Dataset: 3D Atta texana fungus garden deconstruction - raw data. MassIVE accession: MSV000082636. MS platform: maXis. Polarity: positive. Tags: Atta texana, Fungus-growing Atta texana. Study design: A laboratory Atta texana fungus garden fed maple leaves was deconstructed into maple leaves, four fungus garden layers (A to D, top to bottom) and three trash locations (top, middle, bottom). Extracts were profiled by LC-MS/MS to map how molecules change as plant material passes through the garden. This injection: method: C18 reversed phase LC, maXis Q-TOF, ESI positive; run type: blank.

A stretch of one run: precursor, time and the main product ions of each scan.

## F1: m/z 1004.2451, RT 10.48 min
strong (>30%): 299.0619 355.0697 356.0704 357.0674 359.0286 360.0296 361.0256 371.1011 373.0956 1004.2430
medium (5-30%): 300.0616 372.1012 429.0878 431.0853

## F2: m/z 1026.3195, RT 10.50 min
strong (>30%): 541.1190 542.1166
medium (5-30%): 239.0941 240.0945 299.0596 355.0742 356.0707 357.0688 467.1017 507.0976 543.1145 544.1261 615.1329 616.1373

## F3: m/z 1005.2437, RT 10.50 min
strong (>30%): 355.0659 356.0710 357.0675 1003.2422 1005.2431
medium (5-30%): 223.0632 299.0626 301.0616 358.0668 359.0274 360.0304 361.0215 372.1000 373.0956

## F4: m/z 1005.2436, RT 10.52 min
strong (>30%): 1003.2508 1005.2399
medium (5-30%): 167.0557 225.0460 299.0633 355.0738 356.0703 357.0692 358.0672 359.0296 360.0291 361.0262 373.0915 429.0975

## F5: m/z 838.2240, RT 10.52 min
strong (>30%): 167.0555 239.0952 240.0968 241.0924 299.0616 300.0619 301.0590 355.0699 356.0698 357.0685 358.0688 359.0286 360.0302 361.0281

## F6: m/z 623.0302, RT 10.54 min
strong (>30%): 540.0033 558.0140 623.0313
medium (5-30%): 309.9481 331.9538 351.9618 393.9709 413.9772 415.9746 455.9866 475.9954 477.9853 541.0071 621.4218

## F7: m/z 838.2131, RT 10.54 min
strong (>30%): 167.0554 225.0423 239.0944 240.0948 241.0920 299.0616 300.0622 301.0601 355.0706 356.0706 357.0679 358.0677 361.0267
medium (5-30%): 359.0267

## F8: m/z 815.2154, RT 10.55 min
strong (>30%): 167.0560 225.0432 239.0942 299.0629 355.0694
medium (5-30%): 240.0945 285.0112 300.0628 344.9784 356.0743 359.0296 360.0264 361.0240 418.9920

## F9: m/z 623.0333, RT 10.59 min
strong (>30%): 477.9898 540.0073 623.0320
medium (5-30%): 291.9343 331.9549 351.9590 352.9426 393.9710 413.9795 415.9743 455.9884 475.9880 558.0176 621.4263

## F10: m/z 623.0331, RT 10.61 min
strong (>30%): 393.9706 477.9909 540.0067 558.0133 623.0327
medium (5-30%): 274.9273 289.9441 331.9533 352.9463 413.9760 415.9734 455.9819 457.9922 475.9917

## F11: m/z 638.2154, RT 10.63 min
strong (>30%): 635.5208 636.5255
medium (5-30%): 107.9718 209.1654 225.0472 283.2702 285.1049 327.3435 390.2888
weak (<5%): 115.1055 167.0558 192.0552 239.0885 267.0980

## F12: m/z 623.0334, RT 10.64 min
strong (>30%): 477.9900 540.0049 623.0298
medium (5-30%): 287.9500 329.9549 351.9563 393.9698 413.9801 415.9721 455.9909 476.0006 541.0130 558.0184 621.4156

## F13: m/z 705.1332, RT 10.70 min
strong (>30%): 705.1310
weak (<5%): 117.0925 175.1270 217.1410 225.0385 272.1333 342.2087 355.0689 495.2762 580.4585 612.4040 626.0845 701.5452 702.5464

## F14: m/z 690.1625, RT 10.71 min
strong (>30%): 167.0552 225.0420 239.0939 240.0956 241.0927 357.0671 359.0284 360.0289 361.0260 362.0254 431.0859 432.0869 690.1604
medium (5-30%): 356.0696

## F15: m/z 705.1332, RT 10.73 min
strong (>30%): 705.1343
weak (<5%): 107.0848 187.1200 228.0085 233.1640 420.2311 429.2822 445.2652 571.5176 577.3290 661.0034 702.2896 703.4350 703.5440

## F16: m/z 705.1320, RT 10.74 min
strong (>30%): 705.1329
weak (<5%): 111.0335 159.0418 251.1325 271.0876 283.2267 355.0662 430.2768 477.3147 505.3316 505.3635 518.1504 607.3885 639.4949

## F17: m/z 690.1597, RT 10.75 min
strong (>30%): 167.0555 225.0428 239.0946 240.0959 241.0930 357.0683 359.0294 360.0291 361.0266 362.0268 431.0867 432.0871 690.1594
medium (5-30%): 363.0256

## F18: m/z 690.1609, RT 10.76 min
strong (>30%): 167.0554 225.0441 239.0943 241.0928 357.0675 359.0291 360.0278 361.0258 362.0268 431.0868 432.0867 690.1589
medium (5-30%): 240.0954 356.0695

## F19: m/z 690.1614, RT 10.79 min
strong (>30%): 167.0544 225.0428 239.0951 240.0955 241.0940 357.0677 359.0280 360.0302 361.0258 362.0275 431.0878 690.1609
medium (5-30%): 226.0423 358.0702

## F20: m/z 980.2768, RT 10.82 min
strong (>30%): 167.0565 225.0419 239.0941 299.0633 300.0604 355.0726 359.0272 415.0374 429.0884
medium (5-30%): 240.0977 356.0722 360.0270 430.0889 503.1109

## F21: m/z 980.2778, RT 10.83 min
strong (>30%): 167.0539 225.0434 239.0948 299.0607 355.0681 359.0290 429.0872
medium (5-30%): 300.0621 301.0588 356.0705 360.0312 415.0394 430.0903 503.1075

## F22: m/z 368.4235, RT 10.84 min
strong (>30%): 368.4222
weak (<5%): 113.0856 163.0027 171.1171 209.1404 280.1656 285.0179 286.2484 299.0618 324.3276 325.3148 355.0686

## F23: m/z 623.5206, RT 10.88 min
strong (>30%): 540.0027 623.5199
medium (5-30%): 393.9715 415.9752 475.9946 477.9874 558.0185 621.4180
weak (<5%): 186.9669 290.9308 413.9671 455.9940 541.0005 620.4505

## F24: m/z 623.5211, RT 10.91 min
strong (>30%): 475.9903 477.9898 540.0006 623.5214
medium (5-30%): 167.0560 168.0004 331.9492 351.9541 393.9784 415.9761 455.9877 541.0046 558.0165 621.4385

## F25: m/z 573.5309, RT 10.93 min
strong (>30%): 573.5322
medium (5-30%): 167.0517
weak (<5%): 505.3342

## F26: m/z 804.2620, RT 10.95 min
strong (>30%): 237.0785
medium (5-30%): 238.0797 239.0780 311.0950
weak (<5%): 181.0702

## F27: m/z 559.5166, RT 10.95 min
strong (>30%): 559.5162
medium (5-30%): 325.3188
weak (<5%): 207.0367 222.1840 225.0407 301.1631 307.3108 345.2135 357.0759 371.0496 395.9560 396.9699 419.2402 557.4248

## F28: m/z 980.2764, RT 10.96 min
strong (>30%): 167.0546 225.0417 239.0946 299.0608 300.0626 355.0699 359.0284 429.0831
medium (5-30%): 240.0959 301.0578 356.0692 360.0312 415.0343 430.0867

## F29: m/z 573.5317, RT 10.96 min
strong (>30%): 573.5314
medium (5-30%): 147.0633 149.0451 155.0102 266.9592 403.2351 421.3723 503.0418 531.5773 559.3962

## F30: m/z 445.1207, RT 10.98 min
strong (>30%): 167.0536 443.3320
medium (5-30%): 199.0689 207.0318 223.0612 225.0388 226.0447 227.0235 299.0632 324.9904 342.9877 359.0278 360.0267 361.0248

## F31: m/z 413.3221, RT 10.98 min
strong (>30%): 413.3234
medium (5-30%): 119.0856 189.0906 196.9578 204.1327 301.1361 335.1902 343.1577 371.1617 411.3506
weak (<5%): 205.0554 297.1500

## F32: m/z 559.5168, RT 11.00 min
strong (>30%): 559.5195
medium (5-30%): 195.1533 280.2649 316.1244 476.1868 557.4397
weak (<5%): 143.1748 201.0455 222.0949 225.1267 226.0370 240.0908 308.3036 357.1576

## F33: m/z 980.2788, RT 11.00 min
strong (>30%): 225.0425 239.0948 299.0626 355.0699 359.0297 429.0885
medium (5-30%): 167.0553 240.0951 281.0511 300.0639 356.0712 357.0663 360.0273 415.0383

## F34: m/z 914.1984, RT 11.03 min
strong (>30%): 223.0653 299.0619 300.0609 301.0591 355.0695 356.0706 357.0695 358.0695 359.0312 360.0279 361.0294 372.1052 373.0996 914.1950

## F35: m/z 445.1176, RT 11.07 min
strong (>30%): 167.0548 225.0446 359.0293 443.3327
medium (5-30%): 123.1159 149.0441 226.0414 227.0383 239.0942 299.0645 343.0007 360.0339 361.0325 443.2771

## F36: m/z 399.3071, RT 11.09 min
strong (>30%): 399.3102
medium (5-30%): 98.9838 116.9708 137.0787 179.1035 183.0975 192.1088 207.1011 217.0524 243.0707 244.0744 288.9306 296.2898 397.2830

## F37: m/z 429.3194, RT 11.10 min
strong (>30%): 429.3192
medium (5-30%): 243.0686 427.2720 427.3420
weak (<5%): 99.9864 144.0800 150.1252 160.1239 197.1399 290.0108 298.2245 311.3025 317.1812 423.9833

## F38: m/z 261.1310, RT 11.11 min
strong (>30%): 261.1309
medium (5-30%): 151.9153 158.0226 168.0833 169.0887 208.8827 219.1575 233.9209

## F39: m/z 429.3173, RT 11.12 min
strong (>30%): 427.3408 429.3179
medium (5-30%): 317.1782
weak (<5%): 150.1243 164.1489 168.0525 181.1237 230.2116 310.3192 311.2901 349.1164 349.2484 427.2538

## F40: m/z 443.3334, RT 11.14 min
strong (>30%): 443.3328
weak (<5%): 135.1298 149.0092 176.0661 214.1700 237.0984 261.1252 300.0663 376.2290 399.2359 423.1749 441.2676 441.3202

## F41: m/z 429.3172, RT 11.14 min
strong (>30%): 427.3373 429.3178
medium (5-30%): 210.0948 317.1722 335.1866
weak (<5%): 145.0154 150.1332 167.1032 217.1966 317.1963 324.9825 343.0020 368.2519 369.2068

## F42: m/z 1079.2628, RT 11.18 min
strong (>30%): 223.0627 299.0623 301.0606 355.0700 356.0706 357.0698 359.0302 371.1029 372.1014 373.0937 429.0894 431.0849 1077.2672 1079.2605

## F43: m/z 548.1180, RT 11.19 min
strong (>30%): 223.0642 225.0428 445.0729
medium (5-30%): 207.0310 224.0633 226.0430 241.0211 299.0603 315.0417 371.0501 427.0562 446.0733 447.0636 545.3967

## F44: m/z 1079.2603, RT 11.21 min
strong (>30%): 299.0627 300.0593 301.0569 355.0714 356.0715 357.0691 358.0672 361.0257 371.1012 372.1007 373.0931 430.0874 1077.2657 1079.2583

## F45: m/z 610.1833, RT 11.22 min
strong (>30%): 167.0530 239.0944 285.0120 299.0622 355.0678
medium (5-30%): 225.0447 240.0928 241.0921 281.0510 300.0625 303.0213 356.0691 357.0664 418.9953

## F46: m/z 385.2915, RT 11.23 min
strong (>30%): 385.2896
medium (5-30%): 153.0552 164.0861 203.0141 218.9005 383.2723 383.3172

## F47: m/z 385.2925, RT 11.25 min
strong (>30%): 385.2929
medium (5-30%): 123.0438 164.0811 240.7674 324.3281 383.3148
weak (<5%): 143.0719 173.0605 218.1810 237.1215 267.2675 325.1613 341.2344 383.2813

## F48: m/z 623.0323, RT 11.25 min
strong (>30%): 393.9694 477.9938 540.0060 558.0141 623.0319
medium (5-30%): 245.9358 311.9437 349.9781 413.9748 415.9732 455.9820 457.9890 475.9961 621.4135

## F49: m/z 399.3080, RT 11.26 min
strong (>30%): 399.3066
medium (5-30%): 96.0896 115.9673 118.9823 127.0430 135.1200 151.1105 168.1098 171.0138 204.0577 215.0195 241.9390 296.2987 379.3180

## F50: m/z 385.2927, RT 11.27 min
strong (>30%): 385.2941
medium (5-30%): 119.0817 133.0869 139.0404 316.9412 321.1679 324.3324 326.3405 375.1619 383.2709 383.3106

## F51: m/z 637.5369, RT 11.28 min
strong (>30%): 637.5378
weak (<5%): 131.9747 167.0551 188.1657 225.2226 227.1910 265.0515 379.1990 416.2675 548.3709 594.5284 635.3953 635.4631 635.5596

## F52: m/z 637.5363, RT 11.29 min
strong (>30%): 637.5357
medium (5-30%): 283.2648
weak (<5%): 149.1322 155.1017 193.0832 277.0927 314.2744 343.1416 407.1621 500.5151 634.4641 635.3574 635.4026 635.4456

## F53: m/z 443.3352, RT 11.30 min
strong (>30%): 443.3376
medium (5-30%): 167.0541 342.9886 441.3213 441.3500
weak (<5%): 131.0033 199.0734 219.1521 317.1847 352.4351 359.3512 370.2383 378.1865 399.2245

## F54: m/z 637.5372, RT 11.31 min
strong (>30%): 637.5380
medium (5-30%): 634.3800 634.4720 635.5145
weak (<5%): 170.0583 215.0210 247.2039 275.0816 290.0405 303.1560 373.2620 391.2882 609.4547

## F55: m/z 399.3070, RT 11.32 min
strong (>30%): 399.3084
medium (5-30%): 149.0561 163.0247 239.1772 291.0262 295.1971 312.1788 315.9655 355.1916 376.2491 381.0954 397.3304
weak (<5%): 221.0380 296.3008

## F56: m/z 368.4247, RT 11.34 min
strong (>30%): 368.4265
weak (<5%): 154.1203 324.3336

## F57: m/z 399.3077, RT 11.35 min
strong (>30%): 399.3089
medium (5-30%): 100.0766 107.0884 151.9800 243.0777 296.2987 357.1469
weak (<5%): 194.0483 201.0185 209.0817 267.0796 285.1288 318.3217 397.2840

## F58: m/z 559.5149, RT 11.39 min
strong (>30%): 559.5123
medium (5-30%): 95.0873 169.0535 301.1740 342.1181 557.4266
weak (<5%): 121.0987 141.9568 228.9347 283.2659 291.1578 302.0365 357.0540 542.3865

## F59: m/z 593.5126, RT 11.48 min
strong (>30%): 590.5625 593.5101
medium (5-30%): 282.2825 283.2814 310.3112 311.3139 591.3722 591.5605
weak (<5%): 249.1161 299.3043 589.5537 590.4295 590.4594 591.4293

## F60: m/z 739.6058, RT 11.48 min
strong (>30%): 739.6042
medium (5-30%): 118.0947 171.1189 313.2001 587.5574 735.4896 736.5208 737.5037 737.5843
weak (<5%): 175.1255 214.1592 271.2563 439.1533 736.4407

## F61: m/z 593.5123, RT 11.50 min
strong (>30%): 590.5604 593.5098
medium (5-30%): 282.2821 310.3092 589.5439 591.4280 591.5604
weak (<5%): 211.0993 219.2100 295.2667 556.4152 590.3504 590.4395 591.3929

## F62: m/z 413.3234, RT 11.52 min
strong (>30%): 413.3259
medium (5-30%): 101.0584 109.1008 321.2638 411.3019
weak (<5%): 159.1504 200.2355 411.3852

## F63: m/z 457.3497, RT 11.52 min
strong (>30%): 457.3491
weak (<5%): 115.0749 124.0857 195.1025 211.0415 323.2117 351.1892 371.2280 454.4506

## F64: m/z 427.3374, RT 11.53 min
strong (>30%): 427.3380
medium (5-30%): 100.0751 137.0956 163.1096 183.0080 193.0859 199.1635 259.2020 299.2357 301.0950 315.1344 324.3296 425.2896 425.3523

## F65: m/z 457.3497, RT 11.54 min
strong (>30%): 457.3486
medium (5-30%): 135.1191 159.9898 171.1504 455.2202 455.2712 455.3275
weak (<5%): 119.0333 195.1099 213.0190 387.1743 454.4555

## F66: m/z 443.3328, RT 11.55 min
strong (>30%): 443.3376
medium (5-30%): 151.9758 187.1703 202.9642 441.3260 441.3557
weak (<5%): 193.1593 373.1716

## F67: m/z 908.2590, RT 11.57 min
strong (>30%): 167.0553 239.0938 299.0629 355.0710 356.0734 359.0297 429.0880
medium (5-30%): 225.0432 240.0906 285.0095 295.1007 300.0599 357.0705 430.0896

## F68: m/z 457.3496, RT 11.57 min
strong (>30%): 457.3508
medium (5-30%): 171.0178 179.0696 197.0766 214.0641 247.0496 258.1321 314.1318 343.2291 372.9638 385.1831 455.2816 455.3383

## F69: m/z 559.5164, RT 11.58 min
strong (>30%): 559.5137
medium (5-30%): 199.1057 226.0778 310.3060 557.4551
weak (<5%): 121.0992 196.9917 207.2173 298.3640 542.4722 544.2533 557.3869

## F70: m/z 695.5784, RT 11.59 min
strong (>30%): 695.5780
medium (5-30%): 282.2828 693.4870
weak (<5%): 155.1131 223.0603 309.3380 310.3143 317.2112 547.1905 577.5264 587.5463 588.5870 599.5091 693.4352

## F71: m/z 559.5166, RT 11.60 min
strong (>30%): 559.5186
medium (5-30%): 137.0723 215.0737 217.1060 319.1359 354.1232 362.1660 495.3403 557.4385

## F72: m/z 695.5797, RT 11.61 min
strong (>30%): 695.5798
medium (5-30%): 173.1299 283.2634 595.4678
weak (<5%): 95.0869 191.0968 225.0348 282.2805 299.3019 481.2216 599.5007 692.4700 693.5526 693.5903

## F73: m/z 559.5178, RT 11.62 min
strong (>30%): 559.5129
medium (5-30%): 133.1045 163.1148 181.0902 188.1648 217.0350 277.1040 431.2483 487.3222 557.3052 557.4130 557.4456
weak (<5%): 245.1551 543.3719

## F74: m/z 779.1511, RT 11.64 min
strong (>30%): 779.1507
medium (5-30%): 154.0921 226.0493 253.1523 285.0120 371.0999 707.4715
weak (<5%): 331.2099 587.5297 663.4972

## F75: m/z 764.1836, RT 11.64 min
strong (>30%): 167.0549 169.0518 225.0412 239.0951 299.0617 300.0625 301.0591 302.0608 357.0672 359.0287 360.0279 361.0269 417.0359 764.1807

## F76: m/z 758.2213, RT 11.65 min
strong (>30%): 167.0552 239.0948 299.0615 359.0280
medium (5-30%): 225.0430 281.0515 300.0628 301.0591 344.9762 355.0699 360.0289 415.0361 429.0880 503.1059

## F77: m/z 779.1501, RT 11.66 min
strong (>30%): 779.1500
medium (5-30%): 225.0385
weak (<5%): 234.1812 325.1331 339.1433 371.2578 439.2829 777.5529

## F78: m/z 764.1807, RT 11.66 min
strong (>30%): 167.0550 225.0424 239.0947 241.0923 299.0622 300.0615 301.0591 357.0692 359.0281 360.0290 361.0268 417.0367 764.1774
medium (5-30%): 302.0592

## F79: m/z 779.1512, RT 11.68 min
strong (>30%): 779.1518
medium (5-30%): 186.0660 350.2058 501.2827
weak (<5%): 457.3625 732.5459 776.3876

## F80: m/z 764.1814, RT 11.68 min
strong (>30%): 167.0548 225.0430 239.0956 240.0958 241.0944 299.0612 300.0622 301.0600 357.0676 359.0284 360.0269 361.0266 417.0357 764.1786

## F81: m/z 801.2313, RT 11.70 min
strong (>30%): 167.0545 239.0941 299.0597 359.0286
medium (5-30%): 225.0422 300.0628 301.0601 344.9774 355.0706 360.0240 361.0251 415.0349 429.0903 503.1049

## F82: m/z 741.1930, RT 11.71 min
strong (>30%): 167.0559 299.0616 359.0252
medium (5-30%): 168.0560 225.0426 239.0940 281.0524 285.0063 300.0585 341.0157 344.9775 345.9715 355.0731 415.0392

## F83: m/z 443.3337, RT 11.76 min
strong (>30%): 443.3328
medium (5-30%): 182.0373 286.2589 341.2281 359.0341 377.3167 391.1701 441.2199 441.2954 441.3429

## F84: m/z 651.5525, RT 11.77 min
strong (>30%): 651.5531
weak (<5%): 130.9495 143.0878 167.0538 199.1445 217.1905 283.2770 286.8829 445.3655 491.2879 587.5339 649.4272 649.4635 649.5415

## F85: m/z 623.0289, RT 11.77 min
strong (>30%): 475.9859 477.9944 540.0040 558.0232 623.0334
medium (5-30%): 287.9478 331.9588 393.9667 413.9734 415.9718 455.9836 541.0118 559.0189 619.4122

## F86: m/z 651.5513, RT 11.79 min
strong (>30%): 651.5534
medium (5-30%): 603.5259 649.4433
weak (<5%): 150.0452 167.0549 225.0462 273.1530 508.2014 534.9237 648.3931 648.4357 649.3652

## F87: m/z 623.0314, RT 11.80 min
strong (>30%): 331.9505 477.9926 540.0079 558.0248 623.0283
medium (5-30%): 248.9774 289.9413 351.9605 393.9724 413.9789 415.9685 455.9781 475.9973 621.4094

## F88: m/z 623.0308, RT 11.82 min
strong (>30%): 477.9909 540.0031 623.0314
medium (5-30%): 167.0536 290.9172 331.9496 393.9679 413.9810 415.9734 455.9812 475.9935 541.0098 558.0169 621.4167

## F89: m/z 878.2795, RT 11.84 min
strong (>30%): 237.0791
medium (5-30%): 181.0686 238.0803 239.0793 311.0970
weak (<5%): 312.1024

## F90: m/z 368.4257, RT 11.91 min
strong (>30%): 368.4250
medium (5-30%): 177.0880 309.1375
weak (<5%): 132.9754 181.0866 231.0133 303.0158 332.2688 352.2976

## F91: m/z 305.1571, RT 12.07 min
strong (>30%): 305.1569
medium (5-30%): 212.2393 303.1771
weak (<5%): 165.1434 202.0535 268.1353 270.2188 303.1472
